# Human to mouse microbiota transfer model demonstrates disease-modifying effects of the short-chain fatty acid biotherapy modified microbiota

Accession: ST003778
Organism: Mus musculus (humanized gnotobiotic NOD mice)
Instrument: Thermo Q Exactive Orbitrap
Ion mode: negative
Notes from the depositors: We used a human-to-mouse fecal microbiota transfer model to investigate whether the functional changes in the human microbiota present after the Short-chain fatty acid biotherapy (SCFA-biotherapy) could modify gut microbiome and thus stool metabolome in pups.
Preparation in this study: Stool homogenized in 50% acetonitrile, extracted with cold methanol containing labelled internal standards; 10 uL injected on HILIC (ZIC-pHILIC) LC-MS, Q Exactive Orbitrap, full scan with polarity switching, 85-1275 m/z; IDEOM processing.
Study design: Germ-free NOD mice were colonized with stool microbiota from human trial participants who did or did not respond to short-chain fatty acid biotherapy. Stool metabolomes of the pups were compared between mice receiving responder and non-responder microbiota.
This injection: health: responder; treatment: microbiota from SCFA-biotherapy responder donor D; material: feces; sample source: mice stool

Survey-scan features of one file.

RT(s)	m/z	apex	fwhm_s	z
858	244.0142	2.1e5	23	-
858	178.0720	2.1e5	19	-
859	144.0665	7.9e5	33	-
859	509.0931	6.5e5	23	1
859	319.1147	4.8e5	28	-
859	231.0704	4.0e5	37	-
859	209.0666	3.5e5	37	-
859	237.1243	3.0e5	23	-
860	320.0441	8.4e5	24	-
860	206.0569	7.4e5	39	-
860	215.0672	2.9e5	26	-
860	230.0281	2.8e5	21	-
860	289.0507	2.6e5	20	-
860	96.9696	1.8e6	14	-
860	90.9712	1.2e6	8	-
860	202.0720	7.5e5	19	-
860	237.0614	6.8e5	59	-
860	314.0866	3.0e5	31	-
860	357.1415	2.4e5	27	-
860	256.0823	2.4e5	28	-
861	98.9667	6.4e5	23	-
861	293.0996	3.5e5	18	-
861	108.0236	2.0e5	8	-
862	196.0284	1.5e6	27	-
862	274.1046	1.4e6	31	-
862	238.0331	5.9e5	38	-
862	175.0610	4.1e5	53	-
862	274.1283	3.5e5	19	-
862	374.1565	2.2e5	45	-
862	382.1978	2.0e5	23	-
863	188.0387	2.7e5	15	-
863	237.0071	2.6e5	18	-
863	428.1674	2.5e5	21	-
863	201.1243	2.2e5	21	-
863	126.0559	2.1e5	40	-
864	218.0558	7.1e5	21	-
864	216.0293	3.7e5	16	-
864	342.1124	2.2e5	26	-
865	96.9696	1.3e6	11	-
865	107.5219	1.2e6	23	-
865	170.0457	6.6e5	31	-
865	332.1460	4.8e5	20	-
865	87.0086	3.2e5	18	-
865	216.0168	2.5e5	15	-
865	464.2143	2.4e5	16	-
865	138.0672	2.2e5	21	-
866	130.0508	1.3e6	47	-
866	286.0594	6.1e5	26	-
866	174.0770	4.7e5	44	-
866	275.1091	2.2e5	24	-
867	194.0322	5.2e5	16	-
867	182.0570	3.6e5	15	-
867	172.0614	3.5e5	35	-
868	256.0938	7.2e5	26	-
868	390.0759	5.1e5	18	-
868	311.0989	3.2e5	21	-
868	145.0505	2.8e5	93	-
868	278.0338	2.6e5	20	-
868	323.0561	2.5e5	16	-
868	167.0349	2.3e5	62	-
869	341.1087	1.6e6	39	-
869	198.0405	7.2e5	25	-
869	121.0294	6.2e5	23	-
869	249.0972	5.0e5	19	-
869	173.0453	4.7e5	21	-
869	267.0291	3.9e5	22	-
869	327.1165	3.3e5	24	-
869	277.1405	2.8e5	16	-
869	258.1093	2.3e5	27	-
869	406.0731	2.1e5	34	-
870	243.0619	4.9e5	43	-
870	171.0296	3.5e5	31	-
870	452.1402	3.4e5	24	-
870	288.0716	3.1e5	33	-
870	215.1148	2.2e5	16	-
870	470.1464	2.0e5	16	-
871	118.0509	2.5e6	18	1
871	216.0347	5.4e5	23	-
871	216.0873	3.4e5	19	-
871	187.0250	2.5e5	22	-
871	216.0228	2.3e5	13	-
871	311.0556	7.0e5	60	-
871	278.0881	5.7e5	32	-
871	146.0299	3.6e5	19	-
871	226.0831	3.4e5	16	-
871	414.1615	2.1e5	26	-
872	165.0191	2.5e6	24	-
872	217.0290	1.8e6	18	1
872	286.1058	5.3e5	26	-
872	210.0401	4.4e5	44	-
872	162.0488	3.0e5	15	-
872	247.1298	2.4e5	14	-
873	247.0459	3.5e5	34	-
873	163.0732	3.1e5	21	-
873	176.0446	2.7e5	43	-
874	205.0716	5.2e5	48	-
874	123.0613	4.8e5	20	-
874	146.0614	2.8e5	7	-
875	228.0513	4.6e5	43	1
875	155.0653	4.2e5	18	-
875	501.1452	4.0e5	36	-
875	316.0672	3.4e5	18	-
875	425.1674	2.1e5	21	-
876	89.0242	2.3e6	22	1
876	255.0509	9.2e5	31	-
876	238.0392	6.5e5	13	-
876	227.0230	4.6e5	19	-
876	291.1560	3.4e5	21	-
876	206.0668	3.3e5	26	-
876	163.0247	2.7e5	28	-
876	232.0281	2.4e5	16	-
876	155.0349	2.3e5	42	-
876	300.0708	2.2e5	12	-
876	225.0614	2.1e5	48	-
876	228.0989	2.0e5	22	-
876	345.0978	2.0e5	29	-
876	267.1099	2.0e5	31	-
876	303.0176	2.0e5	37	-
877	260.0769	1.0e6	41	-
877	242.0519	9.8e5	27	-
877	367.1046	6.1e5	17	-
877	359.1201	5.0e5	16	-
877	166.0226	2.6e5	18	-
877	170.9757	2.3e5	43	-
878	314.1356	2.2e6	17	-
878	270.0615	1.5e6	22	-
878	200.0563	1.1e6	66	-
878	225.0072	7.4e5	35	-
878	244.0823	4.9e5	20	-
878	215.0233	2.4e5	16	-
879	164.0716	8.4e5	21	-
879	248.0773	8.3e5	67	-
879	277.0562	2.9e5	26	-
879	225.0402	2.7e5	28	-
879	293.0329	2.1e5	39	-
880	309.1088	2.6e5	15	-
880	501.5968	2.4e5	11	-
880	333.7280	2.1e5	17	-
881	299.0407	7.7e5	21	-
881	146.0294	4.5e5	8	-
881	253.0564	3.6e5	82	-
881	1003.1926	2.1e5	25	-
881	223.1088	7.9e5	13	-
881	446.1773	2.7e5	30	-
881	192.0232	2.1e5	18	-
882	187.1086	1.2e6	16	-
882	202.0832	1.1e6	17	-
882	257.0777	4.2e5	23	-
882	324.0934	2.8e5	21	-
883	501.0951	3.8e5	18	-
883	394.1726	3.7e5	19	-
884	315.1306	1.6e6	18	1
884	222.9916	8.1e5	17	-
885	191.0195	2.0e6	20	-
885	173.0567	4.4e5	18	-
885	291.1198	2.4e5	40	-
886	88.0402	1.8e6	9	-
886	204.0510	1.1e6	35	1
886	276.0722	5.5e5	39	-
886	325.0349	5.1e5	16	-
886	312.1199	3.7e5	20	-
886	279.0176	2.5e5	25	-
887	90.9712	1.4e6	41	-
887	259.0821	7.8e5	23	-
887	92.0474	3.6e5	15	-
887	317.0865	2.1e5	24	-
888	199.0611	4.8e5	77	-
888	181.0139	4.8e5	22	-
888	330.0982	2.8e5	16	-
889	182.0458	6.2e5	28	-
889	343.1244	2.5e5	9	-
889	420.1335	2.4e5	30	-
890	232.0460	2.2e6	19	1
890	271.0571	1.9e6	18	1
890	88.0402	1.9e6	9	-
890	257.1253	4.6e5	16	-
890	146.0702	3.8e5	12	-
890	300.0848	3.8e5	13	-
890	329.1106	3.7e5	16	-
890	308.0438	2.9e5	16	-
890	153.0555	2.8e5	17	-
890	344.0971	2.5e5	17	-
890	110.0246	2.5e5	27	-
891	287.0769	2.0e6	37	-
891	246.0615	1.4e6	20	-
891	146.0334	1.3e6	7	-
891	146.0553	1.2e6	10	-
891	273.0612	1.0e6	46	-
891	186.0259	7.4e5	17	-
891	335.1459	6.2e5	20	-
891	245.0775	5.1e5	16	-
891	272.1249	4.3e5	23	-
892	150.0229	1.6e6	16	2
892	326.1092	1.4e6	32	-
892	184.0015	8.2e5	16	-
892	348.0917	7.1e5	30	-
892	147.0431	5.5e5	20	-
892	208.0201	5.3e5	25	-
892	251.0557	3.1e5	18	-
892	265.0828	2.7e5	16	-
892	234.0617	1.7e6	24	-
892	315.0817	1.6e6	12	1
892	202.0032	1.1e6	18	-
892	270.1095	5.8e5	19	-
892	243.0179	4.3e5	51	-
892	184.0615	4.0e5	21	-
892	297.1454	3.4e5	16	-
892	435.1127	3.2e5	27	-
892	337.0619	3.1e5	12	-
892	280.0488	2.6e5	22	-
892	488.1613	2.5e5	18	-
892	300.0469	2.4e5	17	-
892	187.0361	2.2e5	25	-
892	96.9772	2.1e5	12	-
892	137.0243	2.0e5	35	-
893	102.0559	2.1e6	19	1
893	244.0458	1.3e6	23	1
893	301.0530	9.3e5	20	-
893	415.1823	8.0e5	23	-
893	306.1190	2.9e5	26	-
893	331.0462	2.8e5	14	-
893	416.1192	2.6e5	28	-
893	288.0816	2.4e5	19	-
894	224.0674	1.5e6	19	-
894	146.0363	1.1e6	6	-
894	248.0229	3.0e5	20	-
894	356.0982	2.7e5	20	-
894	445.1563	2.4e5	29	-
894	314.1004	2.3e5	26	-
894	241.0020	2.2e5	17	-
895	131.0348	2.0e6	42	-
895	146.0300	7.3e5	16	-
895	529.1866	2.7e5	12	-
896	303.0716	8.8e5	24	1
896	280.0931	4.1e5	19	-
896	209.0453	3.9e5	28	-
896	240.0766	2.9e5	17	-
896	236.0232	2.6e5	18	-
896	310.0573	2.5e5	20	-
896	278.1242	2.4e5	27	-
897	384.0962	3.5e5	16	-
897	430.2298	3.1e5	21	-
897	482.1991	2.5e5	23	-
897	418.1916	2.3e5	13	-
897	285.0282	2.3e5	33	-
898	327.0931	1.9e6	18	-
898	262.0566	6.3e5	35	-
898	259.1184	2.2e5	14	-
898	132.0379	2.2e5	9	-
899	296.1612	2.8e5	17	-
899	94.0297	2.5e5	26	-
899	351.0384	2.2e5	29	-
899	361.1242	2.1e5	40	-
900	359.0617	1.8e6	21	1
900	355.1505	7.0e5	14	-
900	229.0351	4.9e5	35	-
900	219.0508	4.9e5	39	-
900	173.0928	3.5e5	13	-
901	142.0509	7.4e5	40	-
901	290.0456	4.4e5	24	-
901	188.1037	4.1e5	14	-
901	328.0965	2.7e5	16	-
901	336.0391	2.3e5	55	-
901	430.1934	2.1e5	22	-
902	290.0874	7.6e5	33	-
902	381.1008	2.3e5	15	-
903	124.0400	1.7e6	26	1
903	196.0614	6.0e5	23	-
903	389.1670	2.9e5	20	-
903	218.0391	2.3e5	23	-
903	321.0782	2.1e5	23	-
903	89.0243	2.5e6	21	-
903	160.0614	7.9e5	37	-
903	293.1233	4.7e5	14	-
903	153.0167	4.0e5	20	-
903	240.0258	2.4e5	12	-
904	90.9712	1.3e6	15	-
904	152.0725	9.7e5	14	-
904	325.1254	4.9e5	10	-
904	167.0436	4.7e5	13	-
904	141.0043	2.6e5	22	-
905	119.0348	1.6e6	48	-
905	143.0348	1.2e6	53	-
905	141.0166	7.5e5	21	-
905	423.1184	4.3e5	20	-
905	127.0512	3.2e5	14	-
906	113.0243	2.3e6	49	1
906	359.1198	1.0e6	12	1
906	297.0828	7.8e5	27	-
906	433.1813	5.1e5	18	1
906	366.1059	2.6e5	18	-
906	240.0184	2.4e5	20	-
906	245.0285	2.2e5	14	-
907	101.0243	1.8e6	50	-
908	217.0364	2.0e6	22	-
908	260.1249	9.2e5	15	1
908	373.1599	5.6e5	19	-
908	274.0556	3.6e5	27	-
908	418.1114	2.3e5	32	-
909	236.0774	3.8e5	24	-
909	211.0557	2.6e5	13	-
910	207.0509	5.3e5	38	-
910	149.0453	5.3e5	48	-
910	220.0824	2.6e5	47	-
910	531.2778	2.3e5	15	-
911	245.0665	6.3e5	25	-
911	310.0687	4.6e5	18	-
911	190.0509	2.5e5	29	-
911	314.0867	2.3e5	18	-
911	359.1567	2.1e5	16	-
911	241.0940	2.0e5	12	-
912	132.0189	2.6e5	7	-
912	132.0386	2.4e5	12	-
913	340.1118	7.2e5	15	-
913	187.9875	4.8e5	16	-
913	357.1423	4.4e5	21	-
913	312.0937	4.4e5	15	-
913	515.1719	3.7e5	16	-
913	286.0785	3.3e5	40	-
913	267.0721	3.2e5	40	-
913	451.1668	2.8e5	12	-
913	551.2571	2.3e5	33	-
913	291.0178	2.2e5	21	-
913	154.0120	1.9e6	17	1
913	211.0012	8.8e5	18	1
913	239.0669	5.0e5	15	-
913	247.0933	4.9e5	19	-
913	114.0195	3.8e5	19	-
913	334.0744	3.0e5	23	-
913	258.0611	2.8e5	46	-
913	318.0822	2.7e5	20	-
914	251.0230	1.3e6	22	-
914	159.0297	1.2e6	22	-
914	115.0035	1.0e6	20	-
914	283.0967	8.9e5	20	-
914	332.1461	8.0e5	34	-
914	284.0444	4.2e5	31	-
914	321.1165	3.8e5	16	-
914	355.1247	2.2e5	21	-
914	287.0506	2.2e5	8	-
914	374.1666	2.1e5	19	-
915	172.0100	3.1e5	17	-
915	401.1195	2.8e5	29	-
915	216.0124	2.5e5	12	-
915	282.0892	2.4e5	21	-
915	306.0827	2.1e5	87	-
916	304.1033	1.4e6	54	1
916	229.0464	9.2e5	19	-
916	169.9860	6.6e5	14	-
916	189.0404	4.2e5	27	-
916	253.0022	2.5e5	15	-
916	268.0488	2.2e5	21	-
917	217.0827	1.0e6	35	-
917	329.1109	5.0e5	13	-
917	275.0766	3.7e5	19	-
917	266.0777	3.5e5	20	-
917	265.0564	2.5e5	29	-
917	384.1887	2.4e5	16	-
918	300.1395	1.4e6	18	1
918	336.0932	9.2e5	27	-
918	171.0063	5.2e5	14	-
918	334.0333	4.2e5	16	-
918	443.1441	2.0e5	14	-
919	115.0399	3.3e5	27	-
919	157.0141	2.5e5	22	-
920	382.1359	4.4e5	43	-
920	286.0926	2.8e5	61	-
920	361.1610	2.3e5	21	-
921	230.0303	1.2e6	15	1
921	289.1405	5.4e5	31	-
921	213.0404	5.0e5	47	-
921	202.0355	4.4e5	19	-
922	198.0406	6.3e5	22	-
922	493.2814	6.2e5	80	-
922	424.1505	4.9e5	15	-
922	123.9974	2.3e5	5	-
922	174.0230	2.1e5	17	-
923	246.0439	1.6e6	22	1
923	224.0233	1.5e6	17	-
923	301.0793	4.0e5	41	-
923	306.1385	3.3e5	21	-
923	187.0247	2.2e5	26	-
923	445.1301	2.1e5	25	-
924	199.0249	5.1e5	48	-
924	259.0457	4.8e5	29	-
924	242.1144	2.9e5	14	-
924	126.0194	2.4e5	14	-
924	219.0163	2.2e5	15	-
924	137.0535	6.9e5	13	-
924	200.0676	5.2e5	16	-
924	301.1167	5.0e5	19	-
924	486.0904	3.7e5	19	2
924	347.0028	2.8e5	15	-
924	124.0157	2.5e5	14	-
924	122.0247	2.4e5	25	-
925	90.9712	1.6e6	16	-
925	274.1045	1.1e6	27	1
925	163.9997	5.3e5	17	-
925	323.0279	3.5e5	15	-
926	507.1493	7.5e5	14	1
